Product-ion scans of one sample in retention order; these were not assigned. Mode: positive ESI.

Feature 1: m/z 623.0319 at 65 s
m/z  Abund
623.031  1000
540.003  538
393.976  274
413.977  219
558.011  202
475.997  193
477.988  190

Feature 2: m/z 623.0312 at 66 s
m/z  Abund
623.031  1000
540.009  980
558.018  758
477.980  502
455.992  401
475.990  328
393.976  288
331.955  251
413.983  243

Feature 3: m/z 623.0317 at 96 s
m/z  Abund
540.010  1000
623.034  961
477.988  380
455.987  326
558.018  275
393.972  271
415.974  248

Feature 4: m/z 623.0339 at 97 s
m/z  Abund
540.006  1000
623.041  656
477.991  223
455.985  199
558.017  194

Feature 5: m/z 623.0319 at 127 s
m/z  Abund
623.031  1000
477.993  786
475.989  754
540.014  684
558.017  325

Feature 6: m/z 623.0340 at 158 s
m/z  Abund
623.033  1000
540.006  967
477.995  465
558.022  275

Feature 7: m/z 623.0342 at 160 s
m/z  Abund
540.007  1000
623.037  817
477.989  315
558.021  271
289.945  186

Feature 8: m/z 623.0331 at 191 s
m/z  Abund
540.008  1000
623.037  720
477.994  515
475.998  429
393.971  392
455.987  272
415.978  254
373.960  246

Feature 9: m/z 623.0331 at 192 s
m/z  Abund
540.007  1000
558.022  529
623.042  525
393.976  319
413.980  217

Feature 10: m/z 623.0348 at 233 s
m/z  Abund
540.008  1000
623.036  631
558.023  487
477.995  299

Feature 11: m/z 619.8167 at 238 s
m/z  Abund
129.098  1000
540.015  617
558.016  483
477.989  469
84.075  331
539.974  241
227.068  234
133.060  221
393.971  221
200.137  214
213.091  214
470.223  200

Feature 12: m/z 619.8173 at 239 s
m/z  Abund
540.007  1000
129.099  860
477.992  860
213.086  677
173.127  665
201.118  463
415.968  457
475.992  378
84.077  372
549.269  348
558.020  348

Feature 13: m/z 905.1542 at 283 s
m/z  Abund
234.108  1000
147.074  503
430.231  420
256.128  390
701.350  366
86.091  338
159.090  283
130.047  243
238.119  238
829.440  236
555.295  227
129.099  220
315.183  214
903.442  214
169.096  210
201.086  191
369.214  181
527.309  173

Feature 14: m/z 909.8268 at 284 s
m/z  Abund
234.108  1000
147.074  595
256.130  318
430.232  311
86.092  282
159.089  282
238.119  276
217.081  253
130.047  225
369.214  223
903.451  214
201.085  207
315.181  198
215.138  151
715.364  150
169.096  148
129.100  146
904.456  145

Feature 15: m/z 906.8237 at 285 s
m/z  Abund
234.109  1000
147.074  364
430.230  356
86.092  275
238.119  268
217.082  218
256.131  214
159.089  211
903.439  198
369.215  193
683.390  171
715.364  169
129.099  168
169.095  160
130.047  158
315.183  156
72.076  154
284.162  151

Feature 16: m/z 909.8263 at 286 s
m/z  Abund
234.107  1000
147.074  396
86.092  372
256.128  351
430.231  290
201.087  279
217.080  253
715.363  214
159.091  199
130.047  176
482.263  176
284.158  162
235.111  160
315.183  160
129.100  158
238.118  156
351.201  155
832.404  153

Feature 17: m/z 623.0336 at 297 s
m/z  Abund
540.005  1000
623.032  833
475.995  466
393.979  318

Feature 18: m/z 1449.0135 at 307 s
m/z  Abund
729.396  1000
730.398  327
535.292  304
438.237  292
632.343  178
614.335  169
876.450  98
536.284  90
633.347  82
731.395  82
420.226  70
615.335  64
732.376  57
731.352  47
877.471  46
586.337  42
1259.648  42

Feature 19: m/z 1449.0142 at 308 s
m/z  Abund
729.392  1000
730.395  384
535.289  254
438.234  196
632.343  191
614.327  165
731.403  142
876.463  115
633.345  103
536.289  93
615.332  93
877.461  88
420.223  52
439.236  39
517.278  37
712.363  32
341.181  29
472.215  27

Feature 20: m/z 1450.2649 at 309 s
m/z  Abund
729.394  1000
730.393  429
535.288  288
614.329  213
632.339  203
438.235  156
876.461  144
731.405  136
536.294  114
877.475  76
633.341  72
420.225  37
439.241  37
616.334  34
264.168  28
472.219  28
615.332  26
761.404  26

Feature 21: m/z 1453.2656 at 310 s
m/z  Abund
729.395  1000
730.399  577
632.340  273
535.288  247
614.329  241
731.400  183
438.241  151
633.345  124
876.467  103
536.291  98
877.481  78
420.226  68
615.326  67
517.273  55
537.293  50
634.344  47
878.474  46
439.239  43

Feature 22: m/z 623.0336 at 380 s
m/z  Abund
540.008  1000
623.038  495
309.148  299
457.973  259

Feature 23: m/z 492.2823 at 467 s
m/z  Abund
184.071  1000
104.104  361
86.091  104
478.328  98
124.995  71
313.272  66
121.058  58
123.074  57
123.046  52
139.005  50

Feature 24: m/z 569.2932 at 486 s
m/z  Abund
184.072  1000
123.038  881
104.103  446
137.054  406
121.059  347
181.083  273
267.123  242
197.080  226
195.097  209
193.081  202
295.116  201
251.124  190
165.049  189
211.095  179
86.093  170
279.118  162
209.077  160
179.065  153

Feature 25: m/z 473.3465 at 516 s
m/z  Abund
473.346  1000
97.067  62
139.006  49
209.077  49
123.036  48
137.056  45

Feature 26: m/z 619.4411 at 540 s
m/z  Abund
619.442  1000
237.111  75
540.007  59
455.993  47
197.091  44
97.058  44
309.173  41
475.989  41
413.979  40
181.081  36
365.197  36
321.168  35
219.112  31
391.288  31
477.990  31
375.224  30

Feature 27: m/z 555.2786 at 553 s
m/z  Abund
123.038  1000
121.060  408
181.081  401
137.055  360
193.082  280
209.078  258
237.107  256
195.101  220
251.128  220
183.060  217
179.069  195
297.131  188
251.087  174
255.119  173
295.153  165
197.082  163
307.153  154
97.060  149

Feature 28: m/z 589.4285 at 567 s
m/z  Abund
589.429  1000
209.078  93
179.068  79
197.079  70
255.124  62
113.058  52
195.097  48
137.092  46

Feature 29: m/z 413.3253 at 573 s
m/z  Abund
413.323  1000
209.075  106
411.203  94
139.075  50
283.114  48

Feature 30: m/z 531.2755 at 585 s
m/z  Abund
119.082  1000
133.061  131
123.039  125
120.086  108
181.085  67
91.049  66
107.082  65
263.125  62
255.115  62
165.089  52
135.077  51
267.125  51
238.112  48
197.079  46
210.080  45
193.082  44
263.161  44
279.123  44

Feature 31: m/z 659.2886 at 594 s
m/z  Abund
659.290  1000
583.251  37
123.041  28
181.081  24
582.250  21
209.069  20
137.060  19
253.143  19
269.144  19
153.086  17
391.162  17
195.098  16
293.175  16
279.123  15
179.101  15
335.217  14
638.298  14
197.080  14

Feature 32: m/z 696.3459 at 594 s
m/z  Abund
659.288  1000
581.242  579
660.292  290
637.309  276
582.248  204
525.180  188
393.089  137
638.308  108
123.040  75
193.084  63
337.024  63
181.081  45
209.075  41
184.072  33
211.094  32
137.055  32
583.254  31
677.310  29

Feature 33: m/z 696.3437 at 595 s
m/z  Abund
659.294  1000
581.245  446
637.306  210
525.185  192
660.291  168
393.083  148
123.039  127
582.249  116
137.057  86
295.111  82
239.090  80
638.311  73
319.218  64
692.521  64
293.173  63
329.155  59
109.093  58
323.146  58

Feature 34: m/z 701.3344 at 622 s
m/z  Abund
184.072  1000
123.038  217
237.112  127
325.162  118
181.077  112
267.117  111
341.159  107
255.118  96
329.157  89
209.081  86
313.158  80
197.076  78
253.105  70
137.051  69
265.106  68
385.187  67
311.160  62
309.170  54

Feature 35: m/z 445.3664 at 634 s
m/z  Abund
445.369  1000
181.082  96
137.052  70
237.150  66
443.231  57
443.345  55
255.126  54
163.072  47
183.059  46
313.159  45

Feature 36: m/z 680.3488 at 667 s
m/z  Abund
643.294  1000
509.188  278
644.297  205
279.113  132
223.052  99
453.125  92
621.310  77
335.178  63
565.250  61
510.188  52
271.207  47
566.250  40
215.144  36
622.312  30
123.036  25
297.128  18
241.062  16
137.056  15

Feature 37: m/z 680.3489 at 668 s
m/z  Abund
643.293  1000
509.187  234
644.296  218
279.116  146
223.050  109
453.124  95
565.250  75
510.189  69
335.176  67
621.313  51
566.255  38
271.204  36
215.141  31
622.318  29
280.116  24
454.126  22
272.207  21
241.061  16

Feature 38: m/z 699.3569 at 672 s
m/z  Abund
184.072  1000
123.037  248
255.119  148
137.054  132
221.115  96
209.080  93
223.092  88
311.159  78
251.090  77
385.185  71
325.165  69
164.080  67
238.116  67
267.126  60
409.208  58
237.108  57
337.278  57
185.081  56

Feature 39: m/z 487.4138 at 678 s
m/z  Abund
487.414  1000
485.398  134
123.038  133
209.082  73
181.082  54
123.115  44
137.052  37
251.126  31
329.161  28
107.079  27
109.098  25
197.076  25
255.121  25
95.083  24
121.061  24
267.121  24

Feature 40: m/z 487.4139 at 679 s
m/z  Abund
487.413  1000
123.039  161
181.081  144
485.391  115
193.084  94
177.085  57
121.060  54
253.140  54
209.075  51
165.166  48

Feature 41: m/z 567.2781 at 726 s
m/z  Abund
282.280  1000
310.310  803
123.038  382
193.085  288
311.312  229
293.138  213
137.055  196
181.082  183
323.149  181
327.333  172
209.079  169
299.307  163
121.060  161
221.115  154
237.110  149
251.124  128
223.091  126
295.112  122

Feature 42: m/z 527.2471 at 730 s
m/z  Abund
123.038  1000
137.054  570
181.082  436
121.058  323
221.112  308
267.123  295
239.124  278
223.091  271
209.076  265
337.168  263
193.086  229
179.066  222
183.059  222
251.122  220
195.098  218
177.088  203
210.080  197
281.134  197

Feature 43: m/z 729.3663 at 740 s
m/z  Abund
184.071  1000
123.037  409
197.079  236
237.107  209
181.083  188
255.122  178
209.076  167
195.099  160
329.161  149
339.288  147
137.056  143
727.582  135
251.126  133
381.191  126
121.060  123
223.091  122
221.111  110
267.119  110

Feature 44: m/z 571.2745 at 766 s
m/z  Abund
123.038  1000
137.056  712
313.165  668
181.081  577
267.120  500
195.098  463
237.111  455
569.488  446
193.082  409
121.059  403
197.079  398
325.166  390
255.122  388
251.121  342
165.049  332
209.076  315
295.153  305
329.159  291

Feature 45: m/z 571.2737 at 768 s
m/z  Abund
123.039  1000
137.054  435
255.119  349
209.079  275
197.075  268
253.104  249
181.084  242
329.158  242
237.111  236
121.058  233
267.120  231
569.490  221
183.064  216
313.158  210
269.136  207
295.155  191
325.165  186
177.086  182

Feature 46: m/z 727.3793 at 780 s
m/z  Abund
123.039  1000
137.055  528
181.082  458
255.121  453
209.077  359
197.079  356
193.081  319
183.062  301
223.094  267
237.110  257
195.099  245
179.067  241
329.157  202
253.105  189
295.152  188
221.114  181
369.190  179
267.120  175

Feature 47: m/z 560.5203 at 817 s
m/z  Abund
560.522  1000
137.055  508
123.035  385
181.082  293
197.077  242
193.084  231
255.119  193
279.121  193
557.492  189
235.131  155
179.065  150
307.148  149
195.098  141
237.149  135
353.191  128
319.222  126
165.087  124
225.072  124

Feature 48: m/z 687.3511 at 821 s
m/z  Abund
685.437  1000
137.054  78
123.039  78
255.122  65
209.080  47
183.061  37
237.109  34
329.161  31
181.081  30
685.346  24
197.079  24
269.134  23
685.594  23
121.057  22
684.607  22
353.163  21
369.190  21
267.117  21

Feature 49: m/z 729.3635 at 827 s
m/z  Abund
685.436  1000
686.437  452
123.038  203
137.055  161
687.446  144
385.186  104
369.191  102
181.081  99
329.156  94
255.121  85
197.079  85
195.099  78
271.119  73
387.203  70
323.144  69
325.161  63
184.070  62
221.114  62

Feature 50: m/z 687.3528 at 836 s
m/z  Abund
685.435  1000
123.038  367
255.115  276
137.055  272
329.159  244
181.083  198
197.076  164
383.204  160
237.107  147
385.184  143
179.067  120
330.159  120
253.100  119
309.131  110
183.058  108
279.122  101
295.150  101
211.093  99

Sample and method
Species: Homo sapiens
Mass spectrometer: maXis
Run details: method: Bruker maXis Impact II, C18 reversed-phase LC-MS/MS; clinical group: cystic fibrosis; material: sputum; extract: ethyl acetate and methanol
Dataset: Longitudinal CF Sputum Samples
Repository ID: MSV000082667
